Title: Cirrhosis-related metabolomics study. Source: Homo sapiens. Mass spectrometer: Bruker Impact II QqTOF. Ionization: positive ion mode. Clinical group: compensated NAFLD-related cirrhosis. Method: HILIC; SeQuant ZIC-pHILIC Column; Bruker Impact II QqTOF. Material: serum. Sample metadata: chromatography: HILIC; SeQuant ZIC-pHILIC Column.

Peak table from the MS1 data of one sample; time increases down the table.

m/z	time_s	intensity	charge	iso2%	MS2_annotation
177.043	619	3.0e3	-	-
170.091	622	8.0e3	1	-	C7H12N3O2+
141.053	622	5.5e3	-	-
115.086	622	5.1e3	-	-	C5H11N2O+
656.071	622	4.7e3	-	-
150.075	622	3.5e3	-	-
501.055	622	3.4e3	-	-
130.108	625	2.5e5	1	-	C4H12N5+
126.021	625	2.0e4	-	-
115.039	625	7.6e3	-	-
113.082	625	3.0e3	-	-
133.060	628	6.8e4	1	-
159.075	628	4.2e4	1	-
87.055	628	1.1e4	-	-
116.034	628	4.6e3	-	-
176.102	631	5.9e4	1	-	C6H13N3O3 [M+H]+
113.071	631	3.1e3	-	-
148.059	634	9.4e5	1	1	C5H9NO4 [M+H]+
130.049	634	2.1e5	1	1
102.055	634	6.7e4	1	-
84.045	634	3.4e4	1	-
131.033	634	3.9e3	-	-
106.050	639	2.6e4	1	-
170.041	639	5.2e3	-	-
276.144	639	4.0e3	-	-
248.124	639	3.4e3	-	-	C9H18N3O5+
280.139	641	1.4e4	1	-	C11H22NO7+
310.114	641	8.6e3	1	14
262.129	641	5.9e3	1	-
145.049	641	4.1e3	-	-
328.139	641	3.9e3	1	-
195.031	644	1.6e4	-	-	C6H11O5S+
234.097	644	6.7e3	-	-
252.107	644	5.3e3	1	-	C9H18NO7+
117.113	646	2.8e3	-	-
134.044	648	2.3e4	1	-	C4H7NO4 [M+H]+
116.034	648	6.4e3	-	-
88.039	648	6.0e3	-	-
156.025	648	3.3e3	-	-
198.096	656	3.0e3	-	-
383.116	657	3.5e3	1	-
203.052	657	6.8e3	-	-
98.976	668	3.1e3	-	-
241.031	728	3.4e3	-	-	C6H12N2O4S2 [M+H]+
156.076	730	4.9e4	-	-
111.055	736	4.7e3	-	-
110.071	738	8.6e3	-	-	C5H8N3+
157.079	742	4.2e3	-	-
178.058	752	4.2e3	-	-
133.027	767	2.7e4	-	-
315.232	767	3.9e3	-	-	C21H31O2+
310.193	767	3.2e3	-	-
157.079	782	3.6e3	-	-
178.057	808	3.9e3	-	-
203.149	867	8.2e3	-	-	C8H19N4O2+
189.159	878	3.1e3	1	-
175.143	887	3.5e3	1	-
161.127	922	9.3e3	-	-	C7H17N2O2+
309.166	945	5.3e3	-	-	C12H25N2O7+
129.101	968	6.0e3	-	-
147.111	970	3.5e5	1	1
130.085	970	1.2e5	1	-	C6H12NO2+
84.081	970	1.2e4	-	-
169.093	970	6.2e3	-	-
293.218	972	9.1e3	-	-
70.065	994	2.9e3	-	-
133.096	996	6.2e4	1	1
115.086	996	8.7e3	-	-
116.070	997	3.5e4	1	-
118.086	998	6.1e3	-	-
189.133	999	5.7e3	-	-	C7H17N4O2+
265.187	999	3.5e3	1	-	C10H25N4O4+
371.212	1020	5.2e3	1	-	C12H28N8NaO4+
130.096	1020	3.6e3	-	-
175.117	1023	1.3e5	1	1
197.100	1029	3.1e4	1	-
179.089	1029	6.3e3	-	-
486.976	1029	5.1e3	-	-
219.082	1032	2.3e4	1	-
383.089	1032	9.5e3	1	-
90.977	1032	6.4e3	-	-
465.092	1032	5.5e3	1	-
547.096	1032	4.8e3	-	-
301.086	1032	4.4e3	-	-
629.100	1032	4.1e3	1	-
104.992	1042	8.9e5	1	-
500.991	1042	3.0e4	1	5
418.989	1042	2.0e4	1	3
747.001	1042	1.5e4	1	8
172.978	1042	1.3e4	1	-
582.994	1045	2.1e4	-	-
829.003	1045	1.3e4	1	9
336.986	1045	4.3e3	-	-
788.003	1045	3.6e3	1	-
254.982	1048	3.8e4	1	2
836.012	1048	1.1e4	1	-
877.013	1048	8.7e3	2	-
672.007	1048	8.6e3	-	-
925.526	1048	7.2e3	2	-
959.018	1048	6.6e3	1	-
795.512	1048	5.5e3	1	-
713.509	1048	4.9e3	-	-
1000.019	1048	4.6e3	2	-
918.518	1048	4.0e3	-	-
639.014	1048	3.0e3	-	-
268.998	1051	1.0e6	1	1
186.993	1051	7.5e5	1	1
761.017	1051	9.7e4	1	5
720.016	1051	2.7e4	1	-
638.013	1051	1.8e4	2	-
966.026	1051	1.1e4	1	5
679.516	1051	8.7e3	1	-
631.005	1051	6.1e3	1	-
993.010	1051	6.1e3	1	10
966.528	1051	5.8e3	1	-
433.004	1054	3.4e5	1	3
679.014	1054	1.3e5	1	5
843.020	1054	6.3e4	1	7
925.023	1054	2.9e4	1	7
802.019	1054	2.4e4	1	-
884.022	1054	1.7e4	1	-
269.018	1054	1.5e4	-	-
795.011	1054	1.3e4	1	-
761.520	1054	1.2e4	1	-
843.521	1054	1.0e4	2	-
911.007	1054	6.3e3	1	10
583.998	1054	3.6e3	1	-
597.512	1054	3.2e3	-	-
515.007	1057	3.6e5	1	-
597.010	1057	2.0e5	1	4
351.001	1057	1.2e5	1	2
754.010	1057	1.2e4	1	-
720.518	1057	1.1e4	2	-
802.520	1057	1.1e4	1	-
713.008	1057	1.1e4	1	-
187.009	1057	9.2e3	-	-
884.523	1057	8.6e3	1	-
918.015	1057	8.3e3	1	-
754.512	1057	5.3e3	1	-
836.514	1057	5.3e3	1	-
959.519	1057	3.6e3	1	-
870.005	1057	3.2e3	1	-
664.998	1060	1.8e4	1	-
81.031	1060	1.4e4	-	-
672.508	1060	3.5e3	2	-
123.002	1063	5.6e3	-	-
706.000	1063	3.3e3	-	-
858.993	1080	5.1e3	1	-
284.972	1083	5.2e4	1	8
120.965	1083	4.8e4	1	8
202.968	1083	4.0e4	1	9
530.981	1083	2.9e4	1	12
448.978	1083	2.6e4	1	11
612.985	1083	1.8e4	1	10
366.975	1083	1.4e4	1	11
694.988	1083	1.2e4	1	-
776.990	1083	8.6e3	1	-
434.963	1083	7.1e3	1	10
680.973	1083	5.3e3	-	-
762.976	1083	4.1e3	1	-
792.965	1083	3.3e3	1	-
844.978	1083	3.2e3	1	-
516.966	1086	8.4e3	1	12
628.958	1086	8.1e3	1	-
598.969	1086	6.1e3	1	-
710.961	1086	5.2e3	1	-
546.955	1089	1.2e4	1	20
464.952	1089	1.2e4	1	18
696.947	1089	3.8e3	1	27
300.946	1092	1.5e4	1	18
270.956	1092	6.4e3	1	11
532.940	1092	5.7e3	1	26
614.944	1092	4.1e3	-	-
218.942	1095	1.3e4	1	17
382.950	1095	6.2e3	1	20
450.937	1095	5.4e3	1	22
562.930	1095	4.6e3	1	26
644.933	1095	3.3e3	1	34
480.926	1098	4.4e3	1	26
548.914	1098	4.2e3	-	-
466.911	1098	3.2e3	-	-
136.939	1101	6.9e4	-	-
138.937	1101	1.0e4	-	-
316.920	1101	5.1e3	-	-
286.930	1101	3.9e3	-	-
398.923	1104	3.0e3	-	-
234.916	1107	3.5e3	-	-
122.924	1110	6.8e3	-	-
83.021	1480	7.0e3	-	-
118.085	1629	3.9e3	-	-
228.194	1667	6.7e3	-	-	C13H26NO2+
73.064	1767	3.3e3	-	-
